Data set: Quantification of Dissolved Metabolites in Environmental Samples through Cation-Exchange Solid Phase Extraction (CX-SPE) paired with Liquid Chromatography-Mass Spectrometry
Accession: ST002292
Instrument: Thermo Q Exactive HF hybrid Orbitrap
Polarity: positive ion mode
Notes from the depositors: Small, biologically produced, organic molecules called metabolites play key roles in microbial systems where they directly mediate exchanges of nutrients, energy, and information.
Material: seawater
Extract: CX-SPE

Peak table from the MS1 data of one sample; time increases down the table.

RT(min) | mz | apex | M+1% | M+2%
3.26 | 371.229 | 1.8e4 | - | -
3.26 | 464.993 | 1.7e4 | - | -
3.27 | 164.107 | 2.3e4 | - | -
3.27 | 161.096 | 2.1e4 | - | -
3.27 | 82.049 | 1.9e4 | - | -
3.27 | 398.994 | 1.8e4 | - | -
3.27 | 436.343 | 1.8e4 | - | -
3.29 | 122.024 | 4.7e4 | - | -
3.29 | 196.097 | 2.1e4 | - | -
3.30 | 156.066 | 2.2e4 | - | -
3.30 | 180.113 | 2.0e4 | - | -
3.30 | 410.183 | 2.0e4 | - | -
3.30 | 227.451 | 1.9e4 | - | -
3.30 | 189.066 | 1.8e4 | - | -
3.32 | 140.034 | 4.8e4 | - | -
3.32 | 127.050 | 2.5e4 | - | -
3.32 | 168.102 | 2.1e4 | - | -
3.32 | 286.202 | 1.7e4 | - | -
3.34 | 126.078 | 3.1e4 | - | -
3.34 | 150.092 | 2.2e4 | - | -
3.34 | 218.212 | 2.1e4 | - | -
3.34 | 299.161 | 2.0e4 | - | -
3.34 | 416.215 | 1.8e4 | - | -
3.34 | 434.039 | 1.4e4 | - | -
3.35 | 381.110 | 2.1e4 | - | -
3.35 | 506.206 | 2.1e4 | - | -
3.35 | 382.201 | 1.9e4 | - | -
3.35 | 308.197 | 1.9e4 | - | -
3.35 | 261.160 | 1.6e4 | - | -
3.37 | 339.265 | 2.8e4 | - | -
3.38 | 216.095 | 2.1e4 | - | -
3.40 | 398.126 | 3.6e4 | - | -
3.40 | 245.981 | 3.5e4 | - | -
3.40 | 203.139 | 3.3e4 | - | -
3.40 | 406.057 | 2.3e4 | - | -
3.40 | 140.118 | 2.2e4 | - | -
3.41 | 150.078 | 2.7e4 | - | -
3.41 | 399.347 | 2.3e4 | - | -
3.41 | 288.144 | 2.1e4 | - | -
3.43 | 318.123 | 3.8e4 | - | -
3.43 | 316.176 | 2.5e4 | - | -
3.43 | 668.157 | 2.0e4 | - | -
3.43 | 164.118 | 1.9e4 | - | -
3.43 | 300.202 | 1.7e4 | - | -
3.43 | 163.123 | 1.6e4 | - | -
3.45 | 150.113 | 7.0e4 | - | -
3.45 | 457.069 | 2.4e4 | - | -
3.45 | 344.228 | 1.6e4 | - | -
3.46 | 227.212 | 1.0e5 | - | -
3.46 | 100.087 | 2.5e4 | - | -
3.46 | 177.114 | 2.1e4 | - | -
3.46 | 220.170 | 2.0e4 | - | -
3.46 | 234.186 | 2.0e4 | - | -
3.48 | 282.030 | 6.7e4 | - | -
3.48 | 142.098 | 4.9e4 | - | -
3.48 | 255.112 | 4.2e4 | - | -
3.48 | 154.061 | 3.6e4 | - | -
3.48 | 467.147 | 3.1e4 | - | -
3.48 | 340.123 | 2.4e4 | - | -
3.48 | 345.181 | 2.1e4 | - | -
3.48 | 251.223 | 2.1e4 | - | -
3.48 | 178.986 | 1.8e4 | - | -
3.48 | 113.060 | 1.7e4 | - | -
3.48 | 388.254 | 1.7e4 | - | -
3.49 | 479.119 | 1.1e5 | - | -
3.49 | 269.035 | 8.1e4 | - | -
3.49 | 143.082 | 5.0e4 | - | -
3.49 | 126.077 | 3.7e4 | - | -
3.49 | 680.995 | 2.5e4 | - | -
3.49 | 175.098 | 2.5e4 | - | -
3.49 | 354.337 | 2.2e4 | - | -
3.49 | 371.328 | 2.2e4 | - | -
3.51 | 717.127 | 2.2e4 | - | -
3.51 | 430.020 | 2.0e4 | - | -
3.51 | 96.058 | 1.9e4 | - | -
3.51 | 370.187 | 1.8e4 | - | -
3.52 | 318.301 | 2.8e4 | - | -
3.52 | 314.180 | 2.5e4 | - | -
3.54 | 120.056 | 8.0e4 | - | -
3.54 | 130.006 | 5.1e4 | - | -
3.54 | 151.062 | 3.4e4 | - | -
3.54 | 213.160 | 3.0e4 | - | -
3.54 | 480.123 | 2.1e4 | - | -
3.54 | 217.107 | 1.9e4 | - | -
3.54 | 209.129 | 1.9e4 | - | -
3.54 | 141.114 | 1.9e4 | - | -
3.56 | 255.207 | 2.5e4 | - | -
3.56 | 67.030 | 2.2e4 | - | -
3.56 | 261.160 | 1.8e4 | - | -
3.56 | 244.118 | 1.7e4 | - | -
3.56 | 119.086 | 1.6e4 | - | -
3.57 | 323.057 | 4.0e4 | - | -
3.57 | 464.993 | 2.3e4 | - | -
3.57 | 352.321 | 2.2e4 | - | -
3.57 | 225.123 | 2.1e4 | - | -
3.57 | 210.185 | 2.1e4 | - | -
3.57 | 302.139 | 2.1e4 | - | -
3.57 | 227.449 | 2.0e4 | - | -
3.57 | 105.034 | 2.0e4 | - | -
3.57 | 136.971 | 2.0e4 | - | -
3.59 | 147.055 | 8.6e4 | - | -
3.59 | 97.085 | 4.0e4 | - | -
3.59 | 475.143 | 2.2e4 | - | -
3.59 | 355.103 | 2.1e4 | - | -
3.59 | 352.047 | 1.8e4 | - | -
3.59 | 335.978 | 1.7e4 | - | -
3.59 | 319.055 | 1.6e4 | - | -
3.60 | 212.901 | 2.9e4 | - | -
3.60 | 193.159 | 1.9e4 | - | -
3.60 | 370.234 | 1.6e4 | - | -
3.60 | 308.197 | 1.5e4 | - | -
3.62 | 200.071 | 5.0e4 | - | -
3.62 | 140.046 | 3.4e4 | - | -
3.62 | 474.145 | 3.0e4 | - | -
3.62 | 61.062 | 2.3e4 | - | -
3.62 | 143.118 | 2.0e4 | - | -
3.62 | 141.102 | 1.7e4 | - | -
3.62 | 148.097 | 1.6e4 | - | -
3.63 | 310.046 | 1.1e5 | - | -
3.63 | 206.118 | 3.2e4 | - | -
3.63 | 226.054 | 3.0e4 | - | -
3.63 | 115.051 | 2.5e4 | - | -
3.63 | 132.056 | 2.3e4 | - | -
3.63 | 717.127 | 2.1e4 | - | -
3.63 | 161.096 | 2.1e4 | - | -
3.63 | 182.093 | 1.7e4 | - | -
3.63 | 165.066 | 1.7e4 | - | -
3.63 | 288.145 | 1.7e4 | - | -
3.65 | 173.071 | 3.8e4 | - | -
3.65 | 371.229 | 2.2e4 | - | -
3.65 | 294.134 | 2.0e4 | - | -
3.65 | 445.667 | 1.9e4 | - | -
3.65 | 258.243 | 1.8e4 | - | -
3.65 | 179.064 | 1.6e4 | - | -
3.65 | 240.142 | 1.5e4 | - | -
3.66 | 154.080 | 1.1e5 | - | -
3.66 | 461.139 | 3.0e4 | - | -
3.66 | 168.066 | 2.5e4 | - | -
3.66 | 299.160 | 2.1e4 | - | -
3.66 | 194.129 | 1.7e4 | - | -
3.68 | 399.972 | 2.2e4 | - | -
3.68 | 286.202 | 1.6e4 | - | -
3.70 | 126.086 | 3.1e4 | - | -
3.70 | 196.097 | 2.6e4 | - | -
3.70 | 175.098 | 2.3e4 | - | -
3.70 | 91.042 | 1.8e4 | - | -
3.70 | 100.051 | 1.7e4 | - | -
3.70 | 178.987 | 1.4e4 | - | -
3.71 | 173.100 | 4.4e4 | - | -
3.71 | 126.078 | 3.2e4 | - | -
3.71 | 391.190 | 2.4e4 | - | -
3.71 | 369.102 | 2.2e4 | - | -
3.71 | 149.014 | 1.8e4 | - | -
3.74 | 195.088 | 2.3e4 | - | -
3.74 | 255.207 | 1.5e4 | - | -
3.76 | 273.976 | 8.0e4 | - | -
3.76 | 94.041 | 5.5e4 | - | -
3.76 | 485.064 | 5.2e4 | - | -
3.76 | 346.118 | 4.1e4 | - | -
3.76 | 126.055 | 2.8e4 | - | -
3.76 | 103.051 | 2.8e4 | - | -
3.76 | 696.151 | 2.8e4 | - | -
3.76 | 180.088 | 2.3e4 | - | -
3.76 | 318.301 | 2.3e4 | - | -
3.76 | 174.107 | 2.2e4 | - | -
3.76 | 506.206 | 2.1e4 | - | -
3.76 | 113.060 | 2.0e4 | - | -
3.76 | 230.175 | 1.4e4 | - | -
3.77 | 315.002 | 5.2e4 | - | -
3.77 | 226.108 | 2.9e4 | - | -
3.77 | 227.184 | 2.0e4 | - | -
3.77 | 137.082 | 2.0e4 | - | -
3.77 | 209.129 | 2.0e4 | - | -
3.77 | 371.327 | 2.0e4 | - | -
3.77 | 216.067 | 1.8e4 | - | -
3.77 | 73.066 | 1.6e4 | - | -
3.79 | 406.057 | 1.8e4 | - | -
3.82 | 294.033 | 4.0e4 | - | -
3.82 | 281.150 | 2.4e4 | - | -
3.82 | 108.081 | 2.1e4 | - | -
3.82 | 164.107 | 2.0e4 | - | -
3.84 | 411.110 | 3.6e4 | - | -
3.84 | 154.050 | 3.3e4 | - | -
3.84 | 663.454 | 2.3e4 | - | -
3.84 | 117.067 | 2.1e4 | - | -
3.85 | 136.040 | 3.6e4 | - | -
3.85 | 61.049 | 2.7e4 | - | -
3.85 | 186.113 | 2.4e4 | - | -
3.85 | 152.107 | 1.6e4 | - | -
3.87 | 84.045 | 5.3e4 | - | -
3.87 | 354.337 | 2.3e4 | - | -
3.87 | 256.264 | 2.1e4 | - | -
3.87 | 111.081 | 1.8e4 | - | -
3.87 | 421.234 | 1.7e4 | - | -
3.87 | 88.022 | 1.5e4 | - | -
3.88 | 132.102 | 9.8e4 | - | -
3.88 | 102.055 | 6.9e4 | - | -
3.88 | 153.066 | 6.4e4 | - | -
3.88 | 244.264 | 3.2e4 | - | -
3.88 | 173.092 | 2.8e4 | - | -
3.88 | 135.055 | 2.1e4 | - | -
3.88 | 94.053 | 1.6e4 | - | -
3.90 | 97.040 | 1.1e5 | - | -
3.90 | 230.248 | 1.0e5 | 19 | -
3.90 | 315.301 | 4.8e4 | - | -
3.90 | 89.060 | 2.5e4 | - | -
3.90 | 194.129 | 2.4e4 | - | -
3.90 | 109.102 | 2.4e4 | - | -
3.90 | 183.113 | 2.3e4 | - | -
3.90 | 149.060 | 2.1e4 | - | -
3.90 | 695.146 | 1.9e4 | - | -
3.90 | 344.228 | 1.9e4 | - | -
3.90 | 416.215 | 1.8e4 | - | -
3.90 | 143.118 | 1.7e4 | - | -
3.92 | 383.134 | 1.5e4 | - | -
3.93 | 242.285 | 1.7e4 | - | -
3.95 | 99.068 | 1.1e5 | - | -
3.95 | 327.159 | 3.2e4 | - | -
3.95 | 151.033 | 2.3e4 | - | -
3.95 | 111.045 | 2.1e4 | - | -
3.95 | 302.139 | 2.1e4 | - | -
3.95 | 138.969 | 2.1e4 | - | -
3.95 | 406.204 | 1.9e4 | - | -
3.96 | 366.052 | 8.2e4 | - | -
3.96 | 128.071 | 6.1e4 | - | -
3.96 | 590.065 | 5.7e4 | - | -
3.96 | 258.170 | 5.4e4 | - | -
3.96 | 410.184 | 2.6e4 | - | -
3.96 | 345.181 | 2.4e4 | - | -
3.96 | 410.374 | 2.1e4 | - | -
3.96 | 185.129 | 2.1e4 | - | -
3.98 | 504.125 | 2.6e4 | - | -
3.98 | 261.122 | 2.6e4 | - | -
3.98 | 289.176 | 2.5e4 | - | -
3.98 | 195.077 | 2.5e4 | - | -
3.98 | 366.211 | 2.4e4 | - | -
3.98 | 436.343 | 2.1e4 | - | -
3.98 | 127.062 | 2.0e4 | - | -
3.98 | 381.110 | 2.0e4 | - | -
3.99 | 340.123 | 3.1e4 | - | -
3.99 | 195.088 | 2.5e4 | - | -
3.99 | 121.076 | 1.9e4 | - | -
3.99 | 224.092 | 1.9e4 | - | -
4.01 | 216.124 | 2.3e4 | - | -
4.01 | 163.123 | 1.8e4 | - | -
4.03 | 101.035 | 3.2e4 | - | -
4.03 | 164.137 | 2.2e4 | - | -
4.03 | 141.114 | 2.1e4 | - | -
4.03 | 335.159 | 1.8e4 | - | -
4.04 | 224.100 | 3.1e4 | - | -
4.04 | 106.066 | 2.3e4 | - | -
4.04 | 354.337 | 2.2e4 | - | -
4.04 | 121.040 | 2.1e4 | - | -
4.04 | 550.709 | 2.0e4 | - | -
4.04 | 96.058 | 1.7e4 | - | -
4.06 | 252.138 | 2.4e4 | - | -
4.06 | 164.119 | 2.2e4 | - | -
4.06 | 208.097 | 2.2e4 | - | -
4.06 | 245.113 | 1.9e4 | - | -
4.06 | 148.097 | 1.7e4 | - | -
4.07 | 129.066 | 1.1e5 | - | -
4.09 | 161.005 | 3.0e4 | - | -
4.09 | 117.103 | 2.4e4 | - | -
4.09 | 136.971 | 1.9e4 | - | -
4.09 | 212.165 | 1.6e4 | - | -
4.10 | 257.152 | 8.0e4 | - | -
4.10 | 126.078 | 3.3e4 | - | -
4.10 | 115.123 | 2.2e4 | - | -
4.10 | 251.985 | 2.2e4 | - | -
4.10 | 105.034 | 2.1e4 | - | -
4.10 | 439.211 | 1.9e4 | - | -
4.10 | 237.077 | 1.9e4 | - | -
4.10 | 138.969 | 1.6e4 | - | -
4.12 | 86.097 | 3.5e4 | - | -
4.12 | 158.097 | 3.0e4 | - | -
4.12 | 358.163 | 2.4e4 | - | -
4.12 | 227.184 | 2.3e4 | - | -
4.12 | 105.074 | 2.3e4 | - | -
4.12 | 218.212 | 2.2e4 | - | -
4.12 | 134.097 | 1.8e4 | - | -
4.12 | 101.108 | 1.8e4 | - | -
4.12 | 310.311 | 1.7e4 | - | -
4.12 | 82.053 | 1.6e4 | - | -
4.12 | 280.170 | 1.6e4 | - | -
4.14 | 371.327 | 1.9e4 | - | -
4.14 | 194.129 | 1.6e4 | - | -
4.14 | 349.995 | 1.4e4 | - | -
4.15 | 149.014 | 1.9e4 | - | -
4.17 | 209.154 | 3.7e4 | - | -
4.17 | 240.142 | 2.4e4 | - | -
4.17 | 207.124 | 2.4e4 | - | -
4.17 | 391.190 | 2.2e4 | - | -
4.17 | 187.119 | 1.7e4 | - | -
4.17 | 85.040 | 1.6e4 | - | -
4.17 | 392.192 | 1.5e4 | - | -
4.18 | 161.096 | 1.8e4 | - | -
4.18 | 181.034 | 1.6e4 | - | -
4.20 | 145.986 | 2.3e4 | - | -
4.20 | 216.095 | 2.3e4 | - | -
4.20 | 67.030 | 2.2e4 | - | -
4.20 | 180.113 | 1.7e4 | - | -
4.21 | 150.078 | 4.5e4 | - | -
4.21 | 504.125 | 1.9e4 | - | -
4.21 | 184.097 | 1.8e4 | - | -
4.23 | 146.081 | 6.4e4 | - | -
4.25 | 406.204 | 2.5e4 | - | -
4.26 | 164.107 | 2.1e4 | - | -
4.28 | 318.301 | 2.3e4 | - | -
4.28 | 61.062 | 2.0e4 | - | -
4.28 | 230.118 | 2.0e4 | - | -
4.28 | 216.067 | 1.9e4 | - | -
4.28 | 242.285 | 1.5e4 | - | -
4.29 | 258.243 | 2.5e4 | - | -
4.29 | 314.180 | 2.5e4 | - | -
4.29 | 196.097 | 2.3e4 | - | -
4.29 | 152.107 | 1.6e4 | - | -
4.31 | 493.327 | 2.2e4 | - | -
4.31 | 261.160 | 1.8e4 | - | -
4.31 | 111.081 | 1.8e4 | - | -
4.31 | 82.049 | 1.6e4 | - | -
4.32 | 246.243 | 4.5e4 | - | -
4.32 | 179.036 | 2.9e4 | - | -
4.32 | 461.139 | 2.9e4 | - | -
4.32 | 484.058 | 2.7e4 | - | -
4.32 | 180.066 | 2.4e4 | - | -
4.32 | 152.118 | 2.1e4 | - | -
4.32 | 141.114 | 2.0e4 | - | -
4.32 | 145.097 | 2.0e4 | - | -
4.32 | 211.170 | 1.8e4 | - | -
4.32 | 388.254 | 1.8e4 | - | -
4.32 | 100.051 | 1.7e4 | - | -
4.32 | 185.129 | 1.6e4 | - | -
4.32 | 164.119 | 1.6e4 | - | -
4.32 | 204.124 | 1.6e4 | - | -
4.34 | 178.058 | 3.2e4 | - | -
4.34 | 122.024 | 3.0e4 | - | -
4.34 | 268.155 | 2.7e4 | - | -
4.34 | 121.029 | 2.6e4 | - | -
4.34 | 410.375 | 2.1e4 | - | -
4.34 | 344.229 | 2.0e4 | - | -
4.34 | 352.260 | 1.8e4 | - | -
4.36 | 292.036 | 1.0e5 | - | -
4.36 | 108.056 | 2.3e4 | - | -
4.36 | 163.087 | 2.2e4 | - | -
4.36 | 246.134 | 2.0e4 | - | -
4.36 | 178.987 | 1.9e4 | - | -
4.36 | 382.201 | 1.8e4 | - | -
4.36 | 399.347 | 1.5e4 | - | -
4.37 | 613.246 | 2.9e4 | - | -
4.37 | 550.709 | 2.7e4 | - | -
4.37 | 340.123 | 2.6e4 | - | -
4.39 | 225.123 | 2.3e4 | - | -
4.39 | 308.197 | 1.8e4 | - | -
4.39 | 180.113 | 1.8e4 | - | -
4.40 | 505.121 | 2.9e4 | - | -
4.40 | 227.184 | 2.5e4 | - | -
4.40 | 202.108 | 2.2e4 | - | -
4.40 | 381.110 | 2.1e4 | - | -
4.40 | 370.234 | 1.7e4 | - | -
4.42 | 140.034 | 2.7e4 | - | -
4.42 | 132.056 | 2.0e4 | - | -
4.42 | 170.027 | 1.7e4 | - | -
4.43 | 503.125 | 6.8e4 | - | -
4.43 | 140.118 | 2.4e4 | - | -
4.43 | 91.042 | 2.1e4 | - | -
4.43 | 167.118 | 2.0e4 | - | -
4.43 | 148.097 | 1.9e4 | - | -
4.43 | 136.971 | 1.6e4 | - | -
4.45 | 150.055 | 2.7e4 | - | -
4.45 | 391.190 | 2.5e4 | - | -
4.45 | 255.207 | 2.2e4 | - | -
4.45 | 224.092 | 1.7e4 | - | -
4.45 | 189.020 | 1.7e4 | - | -
4.47 | 82.946 | 1.9e4 | - | -
4.47 | 164.136 | 1.9e4 | - | -
4.48 | 94.053 | 1.7e4 | - | -
4.50 | 245.079 | 2.7e4 | - | -
4.50 | 141.114 | 2.2e4 | - | -
4.50 | 211.108 | 2.1e4 | - | -
4.50 | 299.161 | 2.0e4 | - | -
4.50 | 416.215 | 2.0e4 | - | -
4.50 | 117.103 | 2.0e4 | - | -
4.50 | 244.118 | 1.8e4 | - | -
4.50 | 110.080 | 1.6e4 | - | -
4.50 | 146.118 | 1.5e4 | - | -
4.51 | 213.087 | 7.6e4 | - | -
4.51 | 144.928 | 2.7e4 | - | -
4.51 | 78.956 | 2.4e4 | - | -
4.51 | 164.093 | 1.7e4 | - | -
4.53 | 208.097 | 2.5e4 | - | -
4.53 | 283.166 | 2.0e4 | - | -
4.54 | 160.133 | 2.4e4 | - | -
4.54 | 335.978 | 1.7e4 | - | -
4.54 | 170.093 | 1.4e4 | - | -
4.56 | 121.076 | 2.1e4 | - | -
4.56 | 89.060 | 1.8e4 | - | -
4.56 | 140.959 | 1.8e4 | - | -
4.56 | 211.170 | 1.6e4 | - | -
4.58 | 100.087 | 2.5e4 | - | -
4.58 | 155.087 | 2.4e4 | - | -
